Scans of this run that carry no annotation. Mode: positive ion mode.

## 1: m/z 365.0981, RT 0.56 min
• 102.0353/86.9
• 102.0418/79.0
• 102.1252/71.0
• 114.1061/73.7
• 117.0557/86.9
• 117.0626/100.0
• 150.9921/92.1
• 152.9808/79.0
• 152.9887/76.3
• 174.0104/79.0
• 174.0188/73.7
• 175.0760/94.7
• 185.0720/76.3
• 185.0807/71.0
• 186.0583/79.0
• 200.0155/71.0
• 200.0245/73.7
• 203.0449/100.0

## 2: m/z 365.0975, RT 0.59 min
• 104.0726/65.0
• 130.9906/65.0
• 162.0746/65.0
• 164.9168/75.0
• 164.9250/70.0
• 181.0848/72.5
• 202.9815/92.5
• 202.9906/100.0
• 202.9996/80.0
• 203.0177/70.0
• 203.0268/90.0
• 214.9241/80.0
• 214.9335/80.0
• 217.0710/82.5
• 217.0803/65.0
• 227.0263/80.0
• 227.0358/67.5
• 280.0976/70.0

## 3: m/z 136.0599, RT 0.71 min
• 125.1549/100.0

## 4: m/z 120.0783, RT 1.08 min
• 115.6172/100.0

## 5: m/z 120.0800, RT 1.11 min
• 115.2215/45.8
• 115.2283/100.0
• 115.2351/87.5
• 115.2419/41.7

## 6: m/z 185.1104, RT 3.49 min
• 99.0235/34.4
• 99.0298/37.5
• 99.0361/20.3
• 100.9477/21.9
• 100.9541/32.8
• 100.9604/21.9
• 102.1188/48.4
• 102.1252/100.0
• 102.1316/90.6
• 102.1380/32.8
• 128.9417/25.0
• 128.9489/29.7
• 131.0633/32.8
• 131.0706/42.2
• 131.0779/26.6

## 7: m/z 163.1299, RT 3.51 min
• 101.0690/51.6
• 101.0753/100.0
• 101.0817/83.9
• 101.0881/29.0
• 103.0515/67.7
• 103.0579/96.8
• 103.0644/58.1
• 107.0677/70.9
• 107.0743/80.7
• 107.0809/45.2
• 120.0638/35.5
• 120.0707/29.0

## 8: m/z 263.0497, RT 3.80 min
• 107.0480/52.1
• 116.0683/43.8
• 116.0752/45.2
• 119.0846/53.4
• 121.0191/42.5
• 132.0540/41.1
• 149.0164/67.1
• 149.0242/100.0
• 149.0319/100.0
• 149.0397/56.2
• 161.0574/63.0
• 161.0655/58.9
• 163.0625/45.2
• 203.0268/42.5
• 203.0359/47.9
• 203.0449/49.3
• 220.0191/46.6
• 220.0285/63.0

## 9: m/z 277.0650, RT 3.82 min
• 131.0488/47.0
• 135.1075/50.0
• 143.0382/56.1
• 143.0458/78.8
• 143.0534/48.5
• 159.1208/56.1
• 160.0515/48.5
• 163.0301/78.8
• 163.0382/72.7
• 173.0066/56.1
• 204.0416/59.1
• 204.0507/51.5
• 205.0589/90.9
• 205.0680/100.0
• 205.0771/63.6
• 216.0429/53.0
• 231.0632/62.1
• 231.0728/62.1

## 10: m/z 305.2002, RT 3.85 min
• 115.0511/37.9
• 119.0638/36.0
• 143.0458/27.0
• 147.0460/36.5
• 165.0718/48.8
• 171.0324/31.3
• 191.0290/74.4
• 192.0310/76.8
• 205.0407/32.2
• 216.0336/65.4
• 219.0216/67.3
• 220.0379/100.0
• 233.0368/36.5
• 235.0480/62.5
• 244.0318/40.3
• 249.0677/34.1
• 257.9865/36.0
• 263.0504/29.9

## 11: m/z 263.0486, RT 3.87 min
• 95.0882/51.7
• 97.9583/62.1
• 97.9646/56.9
• 103.0579/60.4
• 105.0598/62.1
• 105.0663/100.0
• 105.0728/77.6
• 107.0809/55.2
• 107.0874/48.3
• 110.0787/62.1
• 136.9222/56.9
• 143.0762/51.7
• 143.0838/53.5
• 147.1077/50.0
• 157.9932/56.9
• 158.0012/56.9
• 207.0281/53.5
• 207.0372/62.1

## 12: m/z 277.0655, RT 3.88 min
• 95.0758/51.8
• 95.0820/50.0
• 105.0728/42.7
• 117.0626/40.0
• 117.0695/36.4
• 119.0638/52.7
• 119.0707/100.0
• 119.0776/100.0
• 119.0846/50.0
• 148.0721/39.1
• 148.0798/36.4
• 150.0182/35.4
• 150.0260/48.2
• 159.1128/35.4
• 164.0128/42.7
• 164.0209/56.3
• 165.0637/56.3
• 165.0718/60.9

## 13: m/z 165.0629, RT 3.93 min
• 96.0879/57.7
• 96.0941/80.8
• 96.1004/57.7
• 105.0598/34.6
• 107.0546/100.0
• 117.0557/80.8

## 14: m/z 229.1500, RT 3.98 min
• 95.0820/57.9
• 95.0882/81.6
• 95.0944/52.6
• 98.9540/47.4
• 98.9603/55.3
• 105.0793/79.0
• 109.1013/47.4
• 121.0051/39.5
• 123.0748/86.9
• 125.0697/52.6
• 125.1123/42.1
• 129.0859/100.0
• 130.0764/65.8
• 130.9979/73.7

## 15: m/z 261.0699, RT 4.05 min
• 115.0511/50.0
• 115.0579/45.7
• 117.9369/38.0
• 117.9438/44.6
• 136.0689/38.0
• 136.0763/41.3
• 147.0383/34.8
• 147.1077/44.6
• 147.1154/60.9
• 147.1231/39.1
• 171.0490/41.3
• 186.0150/64.1
• 186.0237/100.0
• 186.0324/75.0
• 190.0471/56.5
• 190.0559/47.8
• 202.0145/34.8
• 202.0416/35.9

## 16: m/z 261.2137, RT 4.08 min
• 97.9772/45.7
• 101.0562/53.1
• 101.0626/45.7
• 102.0674/43.2
• 111.0403/54.3
• 115.0579/42.0
• 116.0615/74.1
• 119.0499/45.7
• 155.0538/42.0
• 171.0407/42.0
• 172.0389/53.1
• 175.0509/75.3
• 190.0559/93.8
• 190.0822/64.2
• 203.0449/70.4
• 217.0429/65.4
• 228.0322/45.7
• 246.0400/100.0

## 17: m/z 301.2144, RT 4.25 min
• 98.9856/34.4
• 98.9919/46.9
• 107.0809/37.5
• 109.0218/48.4
• 136.9371/45.3
• 145.0658/53.1
• 192.9915/51.6
• 194.1136/39.1
• 195.0882/42.2
• 200.0246/45.3
• 211.0868/53.1
• 213.1031/39.1
• 223.0440/37.5
• 233.0756/64.1
• 234.2114/42.2
• 243.1100/53.1
• 245.0349/84.4
• 259.0383/100.0

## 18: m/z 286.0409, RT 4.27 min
• 102.1188/51.0
• 104.0467/59.2
• 111.0670/53.1
• 114.0926/61.2
• 128.9489/46.9
• 130.1126/59.2
• 134.1054/67.3
• 135.0706/100.0
• 140.1063/69.4
• 143.0838/89.8
• 146.0696/46.9
• 147.9948/57.1
• 160.0676/51.0
• 164.0941/49.0
• 172.0306/69.4
• 175.1013/87.7
• 183.0301/75.5
• 197.1249/46.9

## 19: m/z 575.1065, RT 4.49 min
• 101.0690/21.8
• 137.0337/25.8
• 137.0411/33.1
• 159.0567/25.0
• 198.1338/23.4
• 217.1084/31.4
• 217.1178/75.8
• 217.1272/87.9
• 217.1365/56.4
• 217.1459/23.4
• 245.1045/23.4
• 305.0560/26.6
• 318.0705/24.2
• 351.1352/21.8
• 411.6650/100.0
• 411.6908/51.6
• 411.7682/45.2
• 546.1321/25.8

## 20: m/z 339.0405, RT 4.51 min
• 120.0707/28.0
• 120.0777/31.3
• 147.1154/26.3
• 159.1048/31.3
• 159.1128/36.5
• 186.0757/30.5
• 186.0843/29.7
• 201.1579/25.4
• 201.1669/28.0
• 241.1631/25.4
• 254.0640/29.7
• 278.0818/29.7
• 297.0778/29.7
• 297.0887/35.6
• 313.0163/66.9
• 313.0275/100.0
• 313.0388/85.6
• 313.0500/39.8

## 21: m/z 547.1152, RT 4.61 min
• 102.1316/24.8
• 109.0682/24.8
• 109.1013/34.9
• 110.0720/33.3
• 123.0748/25.6
• 133.0997/34.9
• 137.0932/43.4
• 153.0909/100.0
• 157.0927/38.8
• 161.0897/24.8
• 167.1017/41.9
• 173.1403/30.2
• 199.1542/56.6
• 217.1552/54.2
• 242.0022/23.3
• 411.6650/71.3
• 411.6908/62.0
• 411.7682/52.7

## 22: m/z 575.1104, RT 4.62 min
• 140.0236/28.6
• 173.1319/39.3
• 177.1156/29.8
• 183.1160/31.0
• 191.1783/78.6
• 197.1338/28.6
• 217.1552/52.4
• 219.0311/33.3
• 252.1644/31.0
• 258.0784/41.7
• 357.8554/31.0
• 358.1077/40.5
• 385.2984/33.3
• 411.6650/90.5
• 411.6908/100.0
• 411.7682/71.4
• 493.0624/33.3
• 573.2504/35.7

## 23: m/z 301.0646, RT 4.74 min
• 95.0820/33.3
• 145.0658/38.6
• 185.0462/43.0
• 187.0038/39.5
• 215.0359/42.1
• 228.0610/52.6
• 229.0403/40.4
• 240.0598/57.9
• 241.0645/47.4
• 242.0417/55.3
• 242.0714/70.2
• 243.0605/100.0
• 256.0622/51.8
• 257.0387/62.3
• 271.0103/32.4
• 285.0513/44.7
• 286.0709/35.1

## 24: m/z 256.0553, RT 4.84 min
• 95.0758/38.6
• 95.0820/52.3
• 95.0882/38.6
• 100.8775/50.0
• 100.8839/38.6
• 107.0940/100.0
• 109.0218/61.4
• 109.0947/75.0
• 114.9830/63.6
• 119.0846/84.1
• 134.1128/81.8
• 136.0615/54.5
• 145.0964/72.7

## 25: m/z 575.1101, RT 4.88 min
• 138.1138/19.8
• 138.1213/21.6
• 177.1579/25.0
• 218.1297/26.7
• 218.1390/21.6
• 237.1853/24.1
• 301.9911/22.4
• 331.1025/24.1
• 331.1140/23.3
• 339.0426/20.7
• 411.6651/68.9
• 411.6908/100.0
• 411.7682/31.0
• 451.0418/22.4
• 529.0657/21.6
• 532.0940/20.7
• 532.1086/34.5
• 532.1233/28.4

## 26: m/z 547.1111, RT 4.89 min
• 99.0362/32.8
• 109.0947/28.1
• 123.0677/28.9
• 149.0862/30.5
• 149.0940/28.1
• 175.1097/28.9
• 193.1062/54.7
• 193.1151/69.5
• 193.1239/60.9
• 193.1327/35.2
• 217.1459/35.9
• 217.1552/48.4
• 217.1646/41.4
• 223.1104/28.1
• 307.0559/28.9
• 348.0952/28.9
• 411.6651/100.0
• 411.6908/75.0

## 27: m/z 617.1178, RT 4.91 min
• 111.0804/34.4
• 111.0871/37.6
• 265.1766/32.3
• 299.0515/41.9
• 394.8565/32.3
• 394.8691/37.6
• 411.6651/68.8
• 411.6908/100.0
• 411.7682/68.8
• 427.1028/31.2
• 454.1359/31.2
• 454.1494/31.2
• 505.1082/34.4
• 505.1224/38.7
• 505.1367/31.2
• 515.0482/34.4
• 529.1096/40.9
• 529.1241/34.4

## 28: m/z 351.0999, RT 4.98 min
• 118.0542/37.9
• 190.0559/56.1
• 190.0647/55.2
• 190.0734/31.9
• 203.0630/33.6
• 203.0721/31.9
• 231.0439/31.9
• 231.0536/40.5
• 231.0632/33.6
• 261.0149/36.2
• 261.0251/68.9
• 261.0354/87.9
• 261.0457/68.9
• 261.0559/44.0
• 289.0110/56.1
• 289.0218/100.0
• 289.0326/90.5
• 289.0433/46.6

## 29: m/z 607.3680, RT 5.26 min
• 109.0549/45.8
• 301.0647/58.3
• 301.0757/41.7
• 305.9663/41.7
• 308.1587/43.1
• 393.2805/48.6
• 393.2931/41.7
• 411.6651/100.0
• 411.6909/88.9
• 411.7682/83.3
• 476.2569/63.9
• 476.2708/90.3
• 476.2847/72.2
• 478.3521/45.8
• 513.6799/43.1
• 526.2792/48.6
• 526.2938/41.7
• 553.0704/43.1

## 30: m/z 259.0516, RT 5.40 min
• 95.0820/35.4
• 95.0882/48.1
• 97.0928/36.7
• 97.0991/63.3
• 97.1053/49.4
• 105.0663/50.6
• 105.0728/38.0
• 121.0540/32.9
• 121.0610/35.4
• 121.0889/41.8
• 121.0959/100.0
• 121.1029/98.7
• 121.1099/48.1
• 130.9616/32.9
• 130.9689/40.5
• 159.1208/46.8
• 159.1288/38.0
• 196.8575/38.0

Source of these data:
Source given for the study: Fungi
Mass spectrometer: micrOTOF
Preparation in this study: Crude extracts of fungal pure cultures analysed by UPLC-HR-ESI-MS/MS on a micrOTOF instrument.
This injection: setting: root endosphere of plants, Europe; material: crude extract of pure culture; method: UPLC-HR-ESI-MS/MS micrOTOF
Dataset: Metabolomics-based chemotaxonomy of root endophytic fungi - UPLC-HR-ESI-MS/MS dataset
